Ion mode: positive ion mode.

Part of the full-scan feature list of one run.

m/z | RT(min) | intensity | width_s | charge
263.147 | 3.37 | 1.2e1 | 2 | -
186.959 | 3.38 | 3.4e1 | 36 | -
115.961 | 3.38 | 1.1e1 | 14 | -
139.028 | 3.38 | 9.5e0 | 5 | -
526.215 | 3.38 | 9.1e0 | 2 | -
551.919 | 3.41 | 3.8e1 | 3 | 3
112.958 | 3.42 | 9.1e0 | 6 | -
145.930 | 3.43 | 1.0e1 | 4 | -
112.019 | 3.44 | 1.3e1 | 7 | -
159.962 | 3.47 | 1.1e1 | 12 | -
693.085 | 3.48 | 2.2e1 | 2 | -
100.510 | 3.48 | 1.2e1 | 3 | -
114.969 | 3.50 | 1.4e1 | 4 | -
115.967 | 3.50 | 1.1e1 | 3 | -
111.980 | 3.53 | 1.3e1 | 6 | -
145.930 | 3.54 | 1.3e1 | 7 | -
438.188 | 3.58 | 4.1e1 | 7 | -
114.967 | 3.58 | 1.3e1 | 4 | -
154.991 | 3.58 | 1.0e1 | 7 | -
147.050 | 3.58 | 1.0e1 | 5 | -
295.132 | 3.59 | 2.5e1 | 3 | -
436.176 | 3.62 | 2.0e1 | 6 | -
158.002 | 3.62 | 9.1e0 | 5 | -
130.159 | 3.64 | 1.8e1 | 3 | -
391.107 | 3.64 | 1.2e1 | 3 | -
177.058 | 3.65 | 4.8e1 | 4 | -
114.970 | 3.66 | 1.1e1 | 3 | -
141.961 | 3.67 | 3.7e1 | 19 | -
467.117 | 3.67 | 2.5e1 | 3 | -
727.212 | 3.67 | 1.7e1 | 2 | -
112.016 | 3.67 | 1.3e1 | 10 | -
115.969 | 3.68 | 1.4e1 | 3 | -
293.119 | 3.69 | 1.6e1 | 2 | -
147.047 | 3.70 | 1.5e1 | 3 | -
154.987 | 3.70 | 1.1e1 | 6 | -
406.169 | 3.70 | 9.1e0 | 5 | -
128.953 | 3.71 | 4.6e1 | 30 | -
169.979 | 3.71 | 1.0e1 | 8 | -
111.020 | 3.72 | 3.4e1 | 13 | -
111.984 | 3.75 | 2.0e1 | 3 | -
159.968 | 3.75 | 9.6e0 | 4 | -
141.959 | 3.75 | 3.7e1 | 9 | -
158.006 | 3.75 | 9.1e0 | 18 | -
115.965 | 3.76 | 1.1e1 | 7 | -
145.939 | 3.77 | 1.4e1 | 7 | -
452.173 | 3.78 | 1.9e1 | 4 | -
111.988 | 3.78 | 1.6e1 | 4 | -
171.994 | 3.80 | 1.5e1 | 12 | -
613.139 | 3.81 | 3.5e1 | 6 | -
580.137 | 3.81 | 4.0e1 | 5 | -
114.970 | 3.81 | 1.3e1 | 6 | -
111.022 | 3.83 | 2.9e1 | 7 | -
112.958 | 3.83 | 1.3e1 | 2 | -
727.209 | 3.84 | 4.2e1 | 3 | -
186.956 | 3.84 | 3.2e1 | 6 | -
408.173 | 3.85 | 3.5e1 | 3 | -
406.164 | 3.85 | 2.3e1 | 9 | -
608.612 | 3.86 | 1.2e1 | 4 | 2
607.596 | 3.86 | 1.2e1 | 3 | -
154.990 | 3.86 | 1.1e1 | 5 | -
406.171 | 3.86 | 2.1e1 | 9 | -
614.151 | 3.86 | 1.2e1 | 4 | -
409.187 | 3.87 | 3.9e1 | 2 | -
568.169 | 3.89 | 4.1e1 | 4 | -
377.149 | 3.89 | 1.4e1 | 2 | -
100.508 | 3.89 | 1.1e1 | 5 | -
117.956 | 3.91 | 1.1e1 | 5 | -
111.980 | 3.92 | 1.5e1 | 4 | -
615.167 | 3.92 | 4.6e1 | 4 | -
447.089 | 3.92 | 2.0e1 | 2 | -
627.160 | 3.93 | 2.4e1 | 3 | -
609.138 | 3.94 | 4.6e1 | 4 | -
757.225 | 3.96 | 3.7e1 | 4 | -
141.960 | 3.97 | 4.0e1 | 5 | -
640.271 | 3.97 | 1.9e1 | 4 | -
156.965 | 3.97 | 1.0e1 | 4 | -
112.016 | 3.99 | 1.4e1 | 13 | -
169.982 | 3.99 | 1.0e1 | 3 | -
337.058 | 4.01 | 3.2e1 | 6 | -
117.935 | 4.01 | 9.7e0 | 5 | -
652.807 | 4.03 | 4.5e1 | 3 | -
154.995 | 4.04 | 1.2e1 | 4 | -
145.932 | 4.05 | 1.4e1 | 12 | -
452.130 | 4.05 | 1.1e1 | 4 | -
1068.107 | 4.08 | 3.9e1 | 2 | -
787.230 | 4.08 | 3.7e1 | 3 | -
155.000 | 4.08 | 1.0e1 | 4 | -
186.957 | 4.09 | 3.3e1 | 16 | -
431.089 | 4.11 | 3.2e1 | 3 | -
151.040 | 4.12 | 4.5e1 | 2 | -
171.997 | 4.12 | 1.0e1 | 8 | -
548.018 | 4.13 | 1.4e1 | 3 | -
307.042 | 4.13 | 1.0e1 | 3 | -
100.511 | 4.14 | 9.1e0 | 9 | -
618.064 | 4.15 | 5.2e1 | 3 | -
141.960 | 4.15 | 3.6e1 | 9 | -
111.986 | 4.15 | 1.4e1 | 8 | -
619.074 | 4.16 | 3.5e1 | 3 | -
593.125 | 4.17 | 1.9e1 | 4 | -
610.267 | 4.17 | 1.7e1 | 7 | -
181.053 | 4.19 | 4.9e1 | 3 | -
337.063 | 4.19 | 1.2e1 | 4 | -
159.106 | 4.19 | 9.4e0 | 5 | -
117.935 | 4.19 | 9.1e0 | 4 | -
111.019 | 4.22 | 3.3e1 | 21 | -
139.025 | 4.22 | 1.2e1 | 4 | -
171.152 | 4.23 | 1.1e1 | 4 | -
1189.330 | 4.28 | 3.6e1 | 2 | -
529.048 | 4.29 | 3.7e1 | 4 | -
1838.409 | 4.29 | 3.2e1 | 3 | -
325.042 | 4.29 | 2.3e1 | 5 | -
614.134 | 4.29 | 1.6e1 | 4 | -
486.027 | 4.29 | 1.0e1 | 3 | -
946.165 | 4.30 | 2.5e1 | 3 | 1
536.229 | 4.30 | 1.5e1 | 4 | -
154.992 | 4.30 | 1.4e1 | 6 | -
141.963 | 4.31 | 3.5e1 | 11 | -
111.021 | 4.34 | 3.4e1 | 5 | -
159.962 | 4.34 | 1.1e1 | 3 | -
115.967 | 4.35 | 1.1e1 | 6 | -
100.509 | 4.35 | 1.1e1 | 6 | -
111.983 | 4.36 | 1.9e1 | 8 | -
169.976 | 4.36 | 1.6e1 | 3 | -
186.959 | 4.38 | 3.9e1 | 12 | -
566.172 | 4.39 | 4.6e1 | 5 | -
811.120 | 4.40 | 3.3e1 | 3 | -
520.324 | 4.40 | 2.9e1 | 3 | -
525.290 | 4.40 | 2.4e1 | 3 | -
772.210 | 4.41 | 1.6e1 | 3 | -
809.205 | 4.41 | 4.6e1 | 4 | -
332.056 | 4.41 | 1.1e1 | 4 | -
819.199 | 4.42 | 3.8e1 | 3 | -
340.050 | 4.42 | 3.5e1 | 3 | -
483.233 | 4.42 | 3.5e1 | 3 | -
663.127 | 4.42 | 2.5e1 | 3 | -
801.183 | 4.42 | 2.3e1 | 3 | -
990.676 | 4.42 | 1.6e1 | 2 | -
644.146 | 4.42 | 1.5e1 | 3 | -
558.043 | 4.42 | 1.0e1 | 4 | -
841.138 | 4.43 | 3.4e1 | 3 | -
652.126 | 4.43 | 1.9e1 | 3 | -
786.191 | 4.43 | 1.6e1 | 4 | -
341.050 | 4.44 | 1.5e1 | 4 | -
579.173 | 4.45 | 3.4e1 | 3 | -
114.966 | 4.46 | 9.1e0 | 4 | -
111.021 | 4.47 | 4.2e1 | 8 | -
235.187 | 4.47 | 1.4e1 | 5 | -
346.235 | 4.48 | 1.2e1 | 4 | -
139.021 | 4.48 | 1.1e1 | 5 | -
737.086 | 4.51 | 2.6e1 | 4 | -
171.992 | 4.51 | 1.1e1 | 16 | -
655.128 | 4.52 | 1.1e1 | 5 | -
715.133 | 4.52 | 5.2e1 | 3 | -
596.173 | 4.52 | 3.6e1 | 3 | -
115.969 | 4.52 | 1.7e1 | 6 | -
682.132 | 4.53 | 4.6e1 | 2 | -
777.078 | 4.53 | 2.4e1 | 3 | -
577.163 | 4.53 | 1.0e1 | 5 | -
279.172 | 4.54 | 4.6e1 | 3 | -
112.018 | 4.54 | 1.4e1 | 4 | -
435.122 | 4.57 | 2.2e1 | 3 | -
111.987 | 4.57 | 2.1e1 | 2 | -
154.995 | 4.57 | 1.8e1 | 6 | -
110.019 | 4.57 | 1.5e1 | 13 | -
609.180 | 4.58 | 1.6e1 | 6 | -
143.960 | 4.58 | 1.0e1 | 4 | -
169.980 | 4.60 | 1.1e1 | 8 | -
110.018 | 4.61 | 1.1e1 | 14 | -
347.167 | 4.62 | 5.1e1 | 4 | -
767.162 | 4.63 | 2.4e1 | 4 | 1
341.143 | 4.64 | 4.8e1 | 4 | -
137.059 | 4.65 | 1.5e1 | 3 | -
596.181 | 4.65 | 1.2e1 | 7 | -
593.158 | 4.66 | 2.9e1 | 4 | -
787.209 | 4.67 | 4.4e1 | 3 | -
165.052 | 4.68 | 3.2e1 | 6 | -
608.393 | 4.69 | 1.6e1 | 5 | -
115.965 | 4.69 | 1.4e1 | 7 | -
171.995 | 4.72 | 1.0e1 | 5 | -
449.113 | 4.73 | 5.1e1 | 4 | -
625.187 | 4.73 | 1.7e1 | 7 | -
169.973 | 4.74 | 1.5e1 | 6 | -
831.231 | 4.74 | 1.4e1 | 2 | -
114.973 | 4.76 | 9.1e0 | 5 | -
111.019 | 4.78 | 3.8e1 | 36 | -
154.997 | 4.78 | 1.1e1 | 6 | -
112.016 | 4.81 | 2.2e1 | 10 | -
577.156 | 4.82 | 2.7e1 | 6 | -
758.351 | 4.83 | 1.7e1 | 4 | -
375.001 | 4.85 | 4.6e1 | 3 | -
679.097 | 4.85 | 3.4e1 | 3 | -
165.056 | 4.85 | 2.2e1 | 4 | -
1624.365 | 4.85 | 2.7e1 | 3 | 1
678.090 | 4.85 | 2.4e1 | 3 | -
117.935 | 4.85 | 1.1e1 | 7 | -
139.025 | 4.85 | 1.0e1 | 4 | -
782.655 | 4.87 | 1.2e1 | 3 | -
145.931 | 4.87 | 1.1e1 | 5 | -
826.128 | 4.88 | 4.8e1 | 4 | -
798.167 | 4.88 | 3.7e1 | 4 | -
111.021 | 4.88 | 3.6e1 | 5 | -
414.067 | 4.88 | 2.5e1 | 4 | -
819.207 | 4.88 | 1.3e1 | 4 | -
809.652 | 4.88 | 1.2e1 | 4 | -
825.629 | 4.88 | 1.2e1 | 3 | -
648.076 | 4.89 | 4.7e1 | 4 | -
413.062 | 4.89 | 4.3e1 | 3 | -
770.209 | 4.89 | 3.9e1 | 3 | -
786.201 | 4.89 | 2.5e1 | 2 | -
111.980 | 4.90 | 1.9e1 | 2 | -
139.988 | 4.90 | 9.1e0 | 6 | -
595.172 | 4.90 | 2.3e1 | 4 | -
385.129 | 4.91 | 3.7e1 | 4 | -
139.026 | 4.91 | 1.1e1 | 4 | -
158.004 | 4.91 | 1.0e1 | 3 | -
677.170 | 4.92 | 2.9e1 | 3 | -
463.123 | 4.92 | 1.9e1 | 5 | -
169.977 | 4.94 | 1.7e1 | 4 | -
117.936 | 4.94 | 1.1e1 | 5 | -
100.509 | 4.95 | 1.1e1 | 11 | -
114.969 | 4.95 | 1.0e1 | 10 | -
186.958 | 4.96 | 4.2e1 | 30 | -
495.135 | 4.96 | 1.6e1 | 5 | -
145.933 | 4.97 | 1.4e1 | 11 | -
115.965 | 4.98 | 2.0e1 | 13 | -
495.128 | 4.98 | 1.7e1 | 4 | -
186.963 | 4.99 | 3.8e1 | 6 | -
625.186 | 4.99 | 1.0e1 | 4 | -
159.964 | 5.00 | 1.4e1 | 9 | -
171.997 | 5.01 | 1.5e1 | 4 | -
154.992 | 5.01 | 1.7e1 | 3 | -
139.024 | 5.01 | 9.1e0 | 5 | -
569.822 | 5.03 | 3.4e1 | 3 | -
595.163 | 5.03 | 2.1e1 | 6 | -
117.938 | 5.05 | 1.0e1 | 3 | -
609.181 | 5.06 | 3.1e1 | 3 | -
110.020 | 5.06 | 1.2e1 | 13 | -
589.191 | 5.07 | 4.9e1 | 3 | -
169.974 | 5.07 | 1.7e1 | 4 | -
596.275 | 5.07 | 1.2e1 | 4 | -
100.506 | 5.07 | 1.1e1 | 11 | -
139.990 | 5.09 | 1.1e1 | 6 | -
578.168 | 5.10 | 4.8e1 | 4 | -
114.972 | 5.11 | 1.4e1 | 10 | -
626.184 | 5.12 | 4.7e1 | 3 | -
110.016 | 5.12 | 1.5e1 | 4 | -
111.519 | 5.15 | 9.1e0 | 4 | -
639.193 | 5.16 | 1.2e1 | 5 | -
799.166 | 5.17 | 3.6e1 | 3 | -
115.969 | 5.18 | 1.7e1 | 5 | -
110.019 | 5.18 | 1.7e1 | 6 | -
145.932 | 5.18 | 1.0e1 | 4 | -
141.960 | 5.18 | 3.5e1 | 39 | -
159.962 | 5.19 | 1.1e1 | 4 | -
111.020 | 5.21 | 4.5e1 | 20 | -
112.957 | 5.21 | 1.0e1 | 9 | -
105.036 | 5.23 | 2.3e1 | 4 | -
171.992 | 5.23 | 1.3e1 | 6 | -
123.045 | 5.24 | 1.3e1 | 3 | -
159.969 | 5.25 | 1.0e1 | 9 | -
881.194 | 5.26 | 1.0e1 | 4 | -
156.971 | 5.27 | 9.1e0 | 5 | -
401.157 | 5.29 | 1.2e1 | 3 | -
1039.188 | 5.29 | 3.7e1 | 3 | -
588.083 | 5.30 | 5.2e1 | 3 | -
830.179 | 5.30 | 2.8e1 | 5 | -
757.204 | 5.30 | 2.1e1 | 3 | -
154.994 | 5.30 | 1.3e1 | 6 | -
139.992 | 5.30 | 1.2e1 | 7 | -
331.084 | 5.31 | 3.7e1 | 5 | -
100.511 | 5.31 | 1.3e1 | 3 | -
495.767 | 5.31 | 1.2e1 | 4 | -
522.252 | 5.32 | 2.0e1 | 4 | -
507.117 | 5.33 | 2.6e1 | 3 | -
115.969 | 5.33 | 1.1e1 | 4 | -
117.936 | 5.33 | 1.1e1 | 7 | -
845.219 | 5.34 | 1.7e1 | 3 | -
351.076 | 5.34 | 1.8e1 | 2 | -
145.933 | 5.34 | 1.4e1 | 5 | -
195.140 | 5.35 | 2.2e1 | 3 | -
169.978 | 5.35 | 1.5e1 | 10 | -
393.185 | 5.36 | 2.7e1 | 3 | -
112.014 | 5.36 | 2.0e1 | 7 | -
141.959 | 5.37 | 4.6e1 | 5 | 1
111.983 | 5.40 | 1.9e1 | 6 | -
154.993 | 5.41 | 1.1e1 | 4 | -
721.063 | 5.42 | 1.6e1 | 3 | -
110.018 | 5.47 | 2.1e1 | 18 | -
659.204 | 5.48 | 1.5e1 | 3 | -
143.961 | 5.49 | 9.1e0 | 9 | -
744.218 | 5.50 | 3.6e1 | 2 | -
771.200 | 5.52 | 2.0e1 | 6 | -
331.079 | 5.52 | 1.8e1 | 4 | -
169.983 | 5.53 | 1.5e1 | 7 | -
236.941 | 5.55 | 1.1e1 | 2 | -
154.993 | 5.56 | 1.8e1 | 4 | -
115.965 | 5.57 | 1.5e1 | 9 | -
433.250 | 5.58 | 1.7e1 | 2 | -
171.997 | 5.59 | 1.4e1 | 3 | -
169.980 | 5.61 | 1.6e1 | 7 | -
156.967 | 5.61 | 1.5e1 | 7 | -
659.204 | 5.64 | 4.5e1 | 3 | -
111.519 | 5.65 | 9.1e0 | 9 | -
719.226 | 5.66 | 3.2e1 | 4 | -
111.986 | 5.66 | 1.9e1 | 3 | -
159.963 | 5.66 | 1.3e1 | 5 | -
117.936 | 5.67 | 1.0e1 | 6 | -
771.236 | 5.67 | 3.2e1 | 5 | -
115.969 | 5.67 | 1.8e1 | 5 | -
139.990 | 5.67 | 1.2e1 | 7 | -
769.196 | 5.68 | 3.0e1 | 4 | -
154.991 | 5.68 | 1.9e1 | 7 | -
114.969 | 5.69 | 1.4e1 | 8 | -
145.936 | 5.70 | 1.1e1 | 3 | -
285.174 | 5.71 | 2.1e1 | 3 | -
114.972 | 5.72 | 1.4e1 | 14 | -
241.886 | 5.73 | 1.0e1 | 4 | -
112.961 | 5.75 | 1.4e1 | 14 | -
139.997 | 5.75 | 9.8e0 | 5 | -
141.959 | 5.76 | 3.7e1 | 4 | -
143.964 | 5.76 | 1.0e1 | 9 | -
213.150 | 5.77 | 2.6e1 | 3 | -
100.508 | 5.77 | 1.6e1 | 6 | -
331.081 | 5.78 | 4.2e1 | 3 | -
111.985 | 5.78 | 2.9e1 | 12 | -
169.980 | 5.78 | 1.4e1 | 4 | -
112.017 | 5.79 | 2.8e1 | 52 | -
271.196 | 5.79 | 1.1e1 | 4 | -
145.931 | 5.79 | 9.6e0 | 7 | -
745.199 | 5.82 | 1.3e1 | 4 | -
117.942 | 5.83 | 1.1e1 | 2 | -
139.988 | 5.83 | 9.6e0 | 4 | -
141.962 | 5.85 | 4.5e1 | 8 | -
237.958 | 5.89 | 3.2e1 | 4 | -
329.985 | 5.90 | 2.0e1 | 3 | -
171.992 | 5.90 | 1.6e1 | 9 | -
115.967 | 5.91 | 1.9e1 | 14 | -
358.142 | 5.93 | 3.1e1 | 4 | -
341.138 | 5.94 | 2.4e1 | 3 | -
340.130 | 5.94 | 1.5e1 | 3 | -
112.955 | 5.94 | 1.0e1 | 4 | -
145.933 | 5.94 | 1.0e1 | 4 | -
110.018 | 5.95 | 1.9e1 | 36 | -
154.994 | 5.95 | 1.6e1 | 12 | -
208.945 | 5.98 | 1.0e1 | 5 | -
169.976 | 5.99 | 2.4e1 | 9 | -
805.216 | 5.99 | 1.5e1 | 4 | -
139.020 | 6.04 | 1.0e1 | 4 | -
469.119 | 6.05 | 2.4e1 | 4 | -
159.967 | 6.05 | 1.0e1 | 5 | -
117.963 | 6.07 | 1.1e1 | 5 | -
777.231 | 6.07 | 1.1e1 | 5 | -
172.000 | 6.08 | 1.4e1 | 5 | -
111.984 | 6.09 | 2.1e1 | 3 | -
659.199 | 6.09 | 1.9e1 | 3 | -
331.081 | 6.10 | 1.5e1 | 3 | -
182.981 | 6.11 | 1.4e1 | 7 | -
689.208 | 6.12 | 4.1e1 | 4 | -
159.967 | 6.16 | 1.4e1 | 5 | -
143.963 | 6.16 | 1.2e1 | 4 | -
169.983 | 6.18 | 1.8e1 | 9 | -
110.020 | 6.20 | 1.9e1 | 7 | -
141.960 | 6.22 | 3.7e1 | 11 | -
342.309 | 6.24 | 2.9e1 | 3 | -
139.026 | 6.25 | 1.2e1 | 4 | -
117.959 | 6.25 | 1.0e1 | 7 | -
111.984 | 6.27 | 2.3e1 | 10 | -
139.989 | 6.27 | 1.5e1 | 4 | -
111.520 | 6.27 | 1.2e1 | 9 | -
689.217 | 6.29 | 2.7e1 | 3 | -
154.998 | 6.29 | 1.1e1 | 4 | -
126.957 | 6.29 | 1.0e1 | 7 | -
159.968 | 6.30 | 1.3e1 | 5 | -
430.127 | 6.32 | 2.6e1 | 4 | -
115.962 | 6.33 | 1.1e1 | 6 | -
669.189 | 6.35 | 1.4e1 | 4 | -
186.960 | 6.38 | 4.9e1 | 9 | -
100.509 | 6.38 | 1.7e1 | 19 | -
141.963 | 6.38 | 4.3e1 | 10 | -
762.235 | 6.40 | 3.7e1 | 3 | -
557.162 | 6.40 | 3.7e1 | 5 | -
182.980 | 6.40 | 1.7e1 | 5 | -
801.222 | 6.41 | 2.2e1 | 4 | -
796.275 | 6.41 | 1.6e1 | 4 | -
143.963 | 6.42 | 9.5e0 | 8 | -
141.958 | 6.44 | 3.4e1 | 4 | -
115.966 | 6.44 | 1.8e1 | 5 | -
112.015 | 6.47 | 2.5e1 | 10 | -
269.142 | 6.47 | 1.3e1 | 4 | -
114.970 | 6.48 | 1.6e1 | 17 | -
139.990 | 6.48 | 1.3e1 | 6 | -
112.960 | 6.49 | 1.7e1 | 7 | -
154.992 | 6.49 | 1.8e1 | 7 | -
145.932 | 6.49 | 1.4e1 | 6 | -
169.980 | 6.50 | 1.6e1 | 7 | -
159.964 | 6.51 | 1.9e1 | 8 | -
158.006 | 6.52 | 1.0e1 | 5 | -
156.972 | 6.55 | 1.7e1 | 4 | -
241.888 | 6.55 | 1.3e1 | 4 | -
158.001 | 6.56 | 9.1e0 | 5 | -
